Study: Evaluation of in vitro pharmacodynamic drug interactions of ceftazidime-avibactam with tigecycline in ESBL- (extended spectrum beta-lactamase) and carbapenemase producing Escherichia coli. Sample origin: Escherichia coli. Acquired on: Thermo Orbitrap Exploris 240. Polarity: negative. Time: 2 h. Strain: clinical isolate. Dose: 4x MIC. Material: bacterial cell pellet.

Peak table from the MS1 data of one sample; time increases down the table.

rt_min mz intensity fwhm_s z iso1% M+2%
0.06 65.0146 2.1e6 6 - - -
0.09 119.0171 3.4e5 27 - - -
0.12 61.0181 2.0e6 4 - - -
0.12 90.0098 3.0e5 3 - - -
0.16 116.9287 4.9e5 18 - - -
0.17 83.0251 1.4e6 6 - - -
0.17 145.0521 4.2e5 3 1 10 -
0.17 132.0568 3.6e5 3 - - -
0.17 130.0412 2.8e5 2 - - -
0.17 131.0365 2.2e5 9 - - -
0.17 105.0459 1.4e5 3 - - -
0.18 171.0678 3.1e5 2 - - -
0.18 157.0521 2.3e5 3 1 8 -
0.18 186.0787 2.1e5 3 1 12 -
0.18 159.0678 2.1e5 3 - - -
0.18 213.0895 1.6e5 2 - - -
0.18 173.0835 1.3e5 3 - - -
0.18 198.0787 1.2e5 2 - - -
0.18 225.0895 1.2e5 2 - - -
0.18 210.0787 1.1e5 4 - - -
0.18 200.0943 9.5e4 3 - - -
0.18 185.0835 8.9e4 3 - - -
0.18 189.0784 8.7e4 3 - - -
0.18 177.0784 8.2e4 2 - - -
0.18 161.0834 7.9e4 3 - - -
0.18 184.0631 7.7e4 4 - - -
0.18 237.0895 7.6e4 4 - - -
0.18 212.0943 7.5e4 4 - - -
0.19 61.0181 2.0e6 4 - - -
0.19 94.9807 3.5e5 43 - - -
0.19 183.0678 8.3e4 7 - - -
0.21 61.0183 1.9e6 4 - - -
0.21 171.8320 1.7e5 13 - - -
0.24 85.0296 2.4e5 11 - - -
0.25 155.0019 9.0e5 26 - - -
0.27 61.0182 2.0e6 4 - - -
0.30 83.0251 1.3e6 4 - - -
0.30 109.0408 6.8e5 4 1 5 -
0.30 107.0364 5.3e5 4 - - -
0.30 145.0522 4.7e5 3 1 8 -
0.30 132.0569 3.8e5 3 1 7 -
0.30 130.0412 2.8e5 3 - - -
0.30 120.0568 2.7e5 7 - - -
0.30 157.0522 2.6e5 9 1 9 -
0.30 118.0412 2.5e5 4 - - -
0.30 159.0678 2.4e5 5 - - -
0.30 133.0521 2.3e5 4 - - -
0.30 186.0787 2.1e5 9 - - -
0.30 123.0565 1.7e5 4 - - -
0.30 105.0459 1.7e5 3 - - -
0.30 148.0518 1.6e5 7 - - -
0.30 136.0518 1.5e5 4 - - -
0.30 147.0678 1.4e5 5 - - -
0.30 150.0675 1.3e5 3 - - -
0.30 173.0835 1.2e5 6 - - -
0.30 96.0568 1.2e5 3 - - -
0.30 144.0569 1.2e5 3 - - -
0.30 138.0674 1.1e5 4 - - -
0.30 134.0725 1.1e5 3 - - -
0.30 225.0896 9.1e4 9 - - -
0.30 161.0835 8.6e4 6 - - -
0.34 124.0518 2.6e5 4 - - -
0.34 85.0296 2.4e5 10 - - -
0.34 107.0252 7.8e4 3 - - -
0.35 92.0255 3.1e5 3 - - -
0.35 90.0098 3.1e5 2 - - -
0.35 66.0098 2.7e5 4 - - -
0.35 67.0302 2.6e5 2 - - -
0.35 131.0365 1.8e5 3 - - -
0.35 65.9986 1.5e5 7 - - -
0.35 122.0361 1.1e5 3 - - -
0.35 79.0302 1.1e5 2 - - -
0.35 108.0204 9.6e4 3 - - -
0.35 99.0201 8.7e4 2 - - -
0.35 93.0095 8.5e4 3 - - -
0.35 60.0174 7.7e4 3 - - -
0.37 101.0609 7.3e5 10 - - -
0.38 60.0171 8.1e4 2 - - -
0.42 61.0181 2.0e6 9 - - -
0.48 141.0171 7.0e5 33 - - -
0.50 119.0171 3.2e5 7 - - -
0.51 83.0251 1.6e6 10 - - -
0.51 90.0098 3.4e5 2 - - -
0.51 66.0098 2.9e5 2 - - -
0.51 92.0255 2.9e5 6 - - -
0.51 67.0302 2.8e5 2 - - -
0.51 131.0365 1.9e5 4 - - -
0.51 65.9986 1.3e5 12 - - -
0.51 69.0095 1.2e5 2 - - -
0.51 108.0205 1.2e5 2 - - -
0.51 122.0361 1.1e5 4 - - -
0.51 99.0201 1.0e5 2 - - -
0.51 79.0302 1.0e5 2 - - -
0.51 116.0256 9.5e4 2 - - -
0.51 93.0095 9.0e4 2 - - -
0.52 194.9060 2.2e6 27 - - -
0.56 65.0146 1.8e6 6 - - -
0.56 90.0098 1.6e5 2 - - -
0.56 121.0296 7.4e4 29 - - -
0.62 155.0019 8.5e5 9 - - -
0.62 119.0171 3.1e5 4 - - -
0.63 141.0171 7.3e5 9 - - -
0.63 73.0304 1.1e5 3 - - -
0.64 109.0408 4.8e5 4 - - -
0.64 91.0303 4.6e5 6 - - -
0.64 107.0364 4.5e5 4 - - -
0.64 132.0569 3.2e5 4 - - -
0.64 145.0522 2.8e5 4 - - -
0.64 124.0518 2.2e5 12 - - -
0.64 107.0445 2.1e5 4 - - -
0.64 120.0569 1.9e5 4 - - -
0.64 157.0522 1.9e5 7 - - -
0.64 131.0365 1.7e5 4 - - -
0.64 130.0412 1.6e5 4 - - -
0.64 118.0412 1.5e5 4 - - -
0.64 163.0628 1.5e5 7 - - -
0.64 133.0522 1.5e5 6 - - -
0.64 159.0679 1.5e5 7 - - -
0.64 121.0521 1.4e5 4 - - -
0.64 148.0518 1.2e5 6 - - -
0.64 147.0678 1.1e5 3 - - -
0.64 105.0460 1.1e5 6 - - -
0.64 136.0518 1.1e5 4 - - -
0.64 123.0565 1.0e5 6 - - -
0.64 134.0362 9.9e4 12 - - -
0.64 150.0675 8.8e4 6 - - -
0.64 110.0361 8.0e4 12 - - -
0.64 138.0675 7.6e4 4 - - -
0.64 144.0569 7.5e4 6 - - -
0.64 134.0726 7.5e4 3 - - -
0.64 161.0835 7.4e4 6 - - -
0.65 171.0679 2.2e5 7 - - -
0.65 186.0788 1.6e5 3 - - -
0.65 172.0631 1.0e5 3 - - -
0.65 198.0787 9.8e4 7 - - -
0.65 173.0835 9.7e4 3 - - -
0.65 175.0628 9.5e4 2 - - -
0.65 213.0897 9.3e4 2 - - -
0.65 163.9085 8.6e4 2 - - -
0.65 225.0897 8.3e4 3 - - -
0.66 210.0787 8.3e4 2 - - -
0.67 697.5564 5.6e5 4 1 59 -
0.67 169.8338 5.5e5 29 - - -
0.67 179.0383 2.3e5 26 - - -
0.67 171.8319 2.1e5 26 - - -
0.67 726.5589 1.9e5 3 - - -
0.67 641.0902 1.1e5 3 - - -
0.68 567.5108 1.5e6 4 1 36 23
0.68 489.2780 1.0e6 6 1 35 -
0.68 435.4212 7.6e5 6 1 32 -
0.68 581.5267 4.6e5 4 - - -
0.68 571.4974 4.5e5 4 1 46 -
0.68 609.5218 3.9e5 3 - - -
0.68 459.3267 3.6e5 4 - - -
0.68 236.1056 3.6e5 6 - - -
0.68 701.5302 3.5e5 4 1 57 -
0.68 651.6053 2.8e5 2 - - -
0.68 609.5578 2.6e5 4 1 55 78
0.68 625.5048 2.5e5 3 - - -
0.68 66.1720 2.5e5 2 - - -
0.68 653.5364 2.1e5 2 - - -
0.68 653.6094 2.1e5 2 - - -
0.68 91.0221 1.9e5 2 - - -
0.68 483.4423 1.8e5 3 - - -
0.68 166.0406 1.7e5 4 - - -
0.68 569.4733 1.5e5 3 - - -
0.68 661.4389 1.2e5 3 - - -
0.69 535.5462 2.1e6 4 1 44 -
0.69 165.0410 1.6e6 5 - - -
0.69 533.5303 1.2e6 5 1 41 -
0.69 313.0788 1.2e6 5 - - -
0.69 310.2755 8.9e5 4 1 22 -
0.69 366.3383 8.7e5 4 1 23 -
0.69 393.3745 8.5e5 5 1 31 -
0.69 591.6088 5.6e5 4 1 53 -
0.69 437.4367 5.5e5 5 1 36 -
0.69 485.2829 4.8e5 5 - - -
0.69 539.4797 4.8e5 4 - - -
0.69 485.4217 4.6e5 5 - - -
0.69 617.6240 4.4e5 4 - - -
0.69 549.5254 4.1e5 4 - - -
0.69 463.4524 4.1e5 4 1 33 -
0.69 477.4680 4.1e5 4 - - -
0.69 513.4888 4.0e5 4 - - -
0.69 471.4422 4.0e5 4 - - -
0.69 479.4838 3.5e5 4 - - -
0.69 442.3907 3.4e5 4 - - -
0.69 443.4110 3.3e5 3 - - -
0.69 598.5165 3.2e5 4 - - -
0.69 519.5149 3.1e5 4 - - -
0.69 352.3227 2.8e5 3 - - -
0.69 338.3068 2.7e5 2 - - -
0.69 441.3952 2.7e5 4 - - -
0.69 527.4686 2.7e5 4 - - -
0.69 479.4473 2.6e5 4 - - -
0.69 441.3592 2.6e5 4 - - -
0.69 511.4483 2.5e5 3 - - -
0.69 543.4646 2.5e5 5 - - -
0.69 297.0473 2.4e5 4 - - -
0.69 499.4007 2.3e5 4 - - -
